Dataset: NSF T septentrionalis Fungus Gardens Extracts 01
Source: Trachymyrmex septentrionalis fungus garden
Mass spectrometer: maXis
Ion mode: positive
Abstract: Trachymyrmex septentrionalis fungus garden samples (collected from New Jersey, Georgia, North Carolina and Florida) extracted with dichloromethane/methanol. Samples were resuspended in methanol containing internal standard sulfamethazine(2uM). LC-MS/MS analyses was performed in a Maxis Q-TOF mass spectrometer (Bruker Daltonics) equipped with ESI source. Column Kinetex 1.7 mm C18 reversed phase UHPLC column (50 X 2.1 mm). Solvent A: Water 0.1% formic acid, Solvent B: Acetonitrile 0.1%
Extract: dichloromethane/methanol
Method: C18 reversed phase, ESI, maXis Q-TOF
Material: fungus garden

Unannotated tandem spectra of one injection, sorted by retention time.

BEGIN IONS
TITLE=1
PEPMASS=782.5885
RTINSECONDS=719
782.5873 25
762.6125 22
761.6743 11
761.6135 43
760.6100 47
752.6015 13
750.5947 16
745.5903 13
733.5844 8
710.5768 10
709.5593 12
697.5573 15
697.5216 13
696.5306 43
695.5754 9
695.5209 100
693.4893 12
598.4837 11
597.4867 13
576.5027 13
575.5107 22
529.3466 20
507.3723 17
480.3975 9
339.1953 9
245.2302 8
211.0932 12
184.0728 53
END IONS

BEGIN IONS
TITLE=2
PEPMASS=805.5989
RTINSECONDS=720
805.5917 100
803.5635 10
803.3284 8
776.6060 15
749.5369 9
745.4940 7
741.5515 8
736.9682 7
652.4665 10
642.9330 7
627.5995 8
623.5010 14
622.4901 9
621.4777 14
620.4766 10
619.4755 12
606.3781 9
601.5250 15
526.3690 9
525.3649 14
507.3710 11
465.2325 9
463.3177 10
437.3401 14
437.2677 8
339.2880 9
301.2228 7
207.1024 19
END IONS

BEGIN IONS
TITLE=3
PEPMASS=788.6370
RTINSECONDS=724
786.5096 30
785.5913 37
785.4965 30
784.5010 24
758.5941 46
745.5911 17
742.4804 20
741.4432 17
740.4154 38
739.4175 34
732.4589 16
731.4235 18
703.5123 28
699.5267 19
607.4748 23
601.5176 17
600.5023 61
599.5053 51
513.3543 23
493.3658 24
492.3696 63
491.3663 100
433.2450 20
391.3134 22
313.2731 19
221.1241 18
195.0089 50
184.0723 76
END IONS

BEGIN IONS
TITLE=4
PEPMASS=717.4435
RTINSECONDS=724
717.4448 100
715.6015 5
715.5363 6
715.4184 4
714.5607 4
622.4996 10
621.4766 18
619.4835 10
603.5304 12
602.5107 6
600.4967 10
599.4960 28
597.4838 5
577.5281 17
575.4960 5
574.4866 4
573.4741 4
524.4692 7
492.3690 5
461.1982 20
437.2041 11
419.2394 5
409.3507 5
337.2701 7
306.2820 4
305.2488 5
263.2372 5
189.1593 6
END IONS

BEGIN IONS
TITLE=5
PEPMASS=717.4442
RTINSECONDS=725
717.4421 100
715.5411 4
623.5016 7
621.4795 21
620.4813 7
614.4695 4
603.5331 4
601.5127 8
600.5012 8
599.5010 22
597.4780 4
589.4919 4
579.5217 7
578.5231 10
577.5189 23
575.5049 7
573.4926 8
524.4838 5
463.2186 5
462.2081 6
461.2051 17
437.1967 6
364.2909 6
337.2719 4
313.2704 9
263.2378 9
239.2352 8
195.0019 10
END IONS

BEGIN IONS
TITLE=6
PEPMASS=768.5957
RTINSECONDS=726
768.5913 44
766.6526 13
764.6229 18
754.7685 15
752.5906 15
751.5833 29
750.5845 78
736.5917 16
735.6053 43
734.5976 69
732.5652 21
685.5070 34
681.5021 21
641.4803 18
640.4828 47
625.5180 13
603.5337 13
599.5051 19
598.4774 15
597.4741 14
577.5120 12
575.5024 18
512.3618 29
475.3833 30
474.3759 87
456.3691 21
195.0067 36
184.0721 100
END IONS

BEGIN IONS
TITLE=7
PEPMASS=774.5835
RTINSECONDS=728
774.5847 35
772.4550 2
771.6078 4
760.6058 12
759.4568 2
739.4336 3
716.5160 4
715.5145 10
690.5201 3
689.5275 8
688.5188 35
687.5142 100
686.5085 3
685.5016 17
673.5273 6
672.5244 11
671.5140 13
591.5190 2
589.5170 2
575.4984 2
498.3778 3
478.3375 2
447.3347 3
363.9377 2
226.9550 2
195.0028 5
184.0710 3
END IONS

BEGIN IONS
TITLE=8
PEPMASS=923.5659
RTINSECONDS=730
922.0079 100
577.5152 12
576.5042 39
575.5007 79
574.4850 2
573.4812 2
263.2390 2
232.0807 2
214.0713 6
196.0632 4
END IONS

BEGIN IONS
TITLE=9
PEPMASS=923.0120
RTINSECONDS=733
923.0116 100
789.9919 3
578.4958 2
577.5076 14
576.4999 13
575.5031 51
239.2358 3
214.0690 7
196.0629 2
END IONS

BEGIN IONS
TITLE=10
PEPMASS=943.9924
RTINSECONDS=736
943.9896 100
917.8679 6
907.3035 5
858.1583 5
852.4869 7
828.7916 7
818.1025 6
772.5937 6
748.0288 9
738.6149 9
738.3152 6
706.0073 6
704.2019 6
681.6777 5
598.2530 5
577.9336 7
558.2642 7
474.8275 11
392.9663 6
378.8577 6
370.9984 5
292.9620 5
270.9085 8
251.9635 7
250.9392 6
232.9285 8
222.0336 6
214.9168 12
END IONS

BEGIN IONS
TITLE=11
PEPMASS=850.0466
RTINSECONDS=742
832.6028 9
828.5493 11
820.7482 9
809.0050 22
807.9957 100
803.9283 10
771.9551 7
769.5212 8
759.2344 11
746.7589 10
718.6743 8
686.3712 7
662.6963 11
633.6509 13
585.7782 7
578.6951 8
575.4984 7
573.5069 7
431.0960 9
425.1439 9
372.2320 7
356.9075 9
351.0013 9
350.8986 10
330.0744 8
266.9052 7
260.8849 9
252.8643 7
END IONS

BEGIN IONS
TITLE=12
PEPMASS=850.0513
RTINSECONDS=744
844.9742 9
833.9207 9
821.8851 7
808.9976 25
808.0034 100
757.6578 8
754.3048 8
730.5334 9
714.5707 7
690.5509 7
688.6902 11
684.6354 8
678.6436 9
653.6754 10
630.3730 19
626.0393 10
625.6985 8
598.7957 9
596.6823 8
589.1919 15
579.5317 11
571.6131 9
536.1534 7
525.5282 9
469.2380 10
432.0098 8
342.9024 8
210.9624 21
END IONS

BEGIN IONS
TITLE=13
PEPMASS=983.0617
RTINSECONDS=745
958.5370 7
950.1714 7
923.0136 17
922.1019 8
922.0131 100
918.5145 6
860.1705 7
829.4870 11
825.0851 7
794.4727 7
790.2130 7
782.9373 10
782.3839 7
780.1506 6
772.1868 7
769.1387 7
763.6575 9
668.8026 9
605.5577 6
603.4901 6
582.6880 8
486.8946 8
466.0146 11
420.8279 7
409.8885 8
290.9334 8
256.2186 7
212.9560 7
END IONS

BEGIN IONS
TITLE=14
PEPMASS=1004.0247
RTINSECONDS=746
948.6194 5
945.9963 7
945.8242 5
944.9828 23
943.9908 100
924.7953 8
922.0718 6
922.0208 6
917.9255 12
896.9474 11
889.5909 7
833.7418 6
769.1978 5
755.9694 12
734.1120 4
728.8582 6
727.9619 5
677.7546 7
674.0577 14
664.4846 6
504.7958 5
489.7652 9
467.1392 11
466.9394 10
413.4178 7
377.0873 5
335.9380 6
246.8642 7
END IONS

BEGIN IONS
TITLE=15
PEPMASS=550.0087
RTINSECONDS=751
545.9509 59
517.3127 75
503.9888 52
497.1954 66
455.1070 63
454.9390 94
444.7965 80
441.8999 32
439.7012 49
411.9335 29
407.3046 100
383.2061 60
374.0210 59
371.9403 80
361.3103 78
354.8120 67
352.7686 90
345.7540 26
341.9357 68
318.9652 69
306.9178 64
264.0724 39
262.9504 65
254.9711 39
247.9824 92
240.9452 64
226.0442 86
201.0063 79
END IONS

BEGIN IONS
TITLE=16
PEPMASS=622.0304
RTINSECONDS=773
622.0332 100
604.2330 7
561.1802 11
557.9983 12
540.0032 14
524.9261 5
524.0157 6
481.0971 8
477.9869 8
476.8722 8
464.5068 11
460.7873 10
458.0037 6
456.9938 19
451.8575 9
451.3561 7
443.8247 13
420.9969 9
413.9734 12
405.0660 12
393.2516 9
391.9768 7
391.3698 16
366.3347 18
353.9578 9
310.8979 7
245.9370 8
224.1018 15
END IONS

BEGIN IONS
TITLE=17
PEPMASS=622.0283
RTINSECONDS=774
622.0272 100
602.0326 8
558.0188 7
544.4451 3
539.9968 16
530.9257 6
529.8821 8
517.0179 9
506.8197 6
500.7634 5
477.9861 10
475.9975 6
471.9456 12
467.6901 6
429.4864 13
413.9781 7
409.8321 8
408.8421 5
403.9724 8
388.0121 7
384.8310 7
360.1290 10
350.8531 5
320.0059 4
318.9192 6
303.2424 8
290.9201 8
181.9574 6
END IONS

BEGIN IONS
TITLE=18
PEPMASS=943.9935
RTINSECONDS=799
943.9921 100
923.0201 7
885.9368 3
885.4938 4
849.7701 5
826.9968 3
798.1250 3
796.6342 4
789.9828 3
775.4918 5
772.9195 4
756.7758 3
747.6462 4
742.9324 5
713.1740 3
709.8257 5
704.7190 5
702.7641 6
682.7208 4
641.8082 6
632.8932 3
611.6912 3
596.0107 4
592.8391 7
585.0003 6
520.9142 4
477.1242 5
446.7507 4
END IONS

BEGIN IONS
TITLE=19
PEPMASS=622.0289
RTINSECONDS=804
622.0289 100
597.8458 9
558.0064 19
549.1315 9
540.9850 10
539.9975 7
535.7697 10
494.8297 10
480.8750 10
475.9874 23
473.0316 8
455.9841 12
439.8860 7
434.9804 9
427.3658 10
421.7845 8
415.9031 7
397.9738 9
393.9751 10
388.9216 12
374.8305 13
354.8857 13
346.9980 9
337.9559 10
296.0316 9
289.9468 10
282.9832 10
250.9440 10
END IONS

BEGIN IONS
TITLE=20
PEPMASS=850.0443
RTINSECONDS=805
833.3237 5
810.1721 3
810.0150 10
809.0477 18
808.9944 36
807.9978 100
807.2534 5
745.0244 6
718.7079 5
715.8728 3
704.8933 4
693.1509 3
687.1386 4
675.9771 4
655.1951 6
639.8029 5
607.7766 6
597.7820 6
589.9548 4
568.8237 6
536.9021 5
505.9419 5
488.7140 6
389.8372 5
355.0591 6
END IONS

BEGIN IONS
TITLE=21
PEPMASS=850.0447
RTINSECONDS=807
815.2531 6
809.0101 23
807.9946 100
715.2620 11
705.0421 7
679.7803 9
656.7330 7
642.7673 5
638.9144 7
637.8627 7
630.8265 4
629.8452 6
602.8018 6
589.1938 7
579.6774 10
564.8989 10
562.7956 7
546.7418 8
518.9067 10
508.9106 5
289.9785 7
END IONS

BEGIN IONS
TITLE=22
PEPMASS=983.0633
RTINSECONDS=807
944.0591 8
924.0628 8
923.9998 9
923.0031 19
922.3437 9
922.0117 100
870.7374 8
844.1423 8
839.0624 8
810.8195 11
790.3337 9
764.6873 8
718.6134 10
706.7580 9
700.9304 8
666.2520 13
660.7230 8
654.7653 12
644.9362 10
636.8590 7
627.8141 11
621.1412 8
558.8785 9
505.1087 18
431.0822 12
355.0616 12
354.9301 7
281.2120 7
END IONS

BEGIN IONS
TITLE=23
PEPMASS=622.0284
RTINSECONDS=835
622.0297 100
558.0136 9
546.8383 6
540.0068 12
522.9896 9
521.7675 5
520.0018 10
480.9108 5
478.9763 9
477.9672 6
475.7107 8
472.2262 7
471.5188 13
448.4132 9
441.0105 5
440.3711 7
418.8576 9
408.9786 6
406.9384 10
400.9008 12
377.9726 7
374.9649 5
370.9869 9
355.0027 5
350.8905 7
344.3508 10
328.9923 6
277.0381 7
END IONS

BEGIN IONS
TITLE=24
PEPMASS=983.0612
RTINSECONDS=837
983.0683 7
980.0175 8
943.9953 18
924.0161 8
923.0051 32
922.0154 100
921.9120 7
876.6219 6
829.9922 9
802.7826 21
796.6259 9
746.6409 8
734.7128 11
720.8696 11
696.4855 9
686.9922 6
682.9258 6
674.8479 11
647.8257 8
640.8737 12
559.7625 11
518.9766 15
508.9775 9
456.8775 18
354.0460 9
352.0007 15
260.0901 14
END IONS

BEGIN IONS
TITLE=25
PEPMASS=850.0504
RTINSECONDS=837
810.0063 10
809.0006 23
808.0726 9
807.9932 100
740.1154 11
712.9231 8
695.9905 8
693.9732 8
684.9409 23
684.7285 9
681.1125 9
671.7634 8
631.8706 8
624.9417 9
613.0158 14
604.7676 11
583.3093 12
580.8260 11
577.8996 10
569.9932 12
564.7246 11
546.9380 17
543.9374 10
534.7050 12
486.7522 16
479.9721 12
465.9709 11
354.9330 13
END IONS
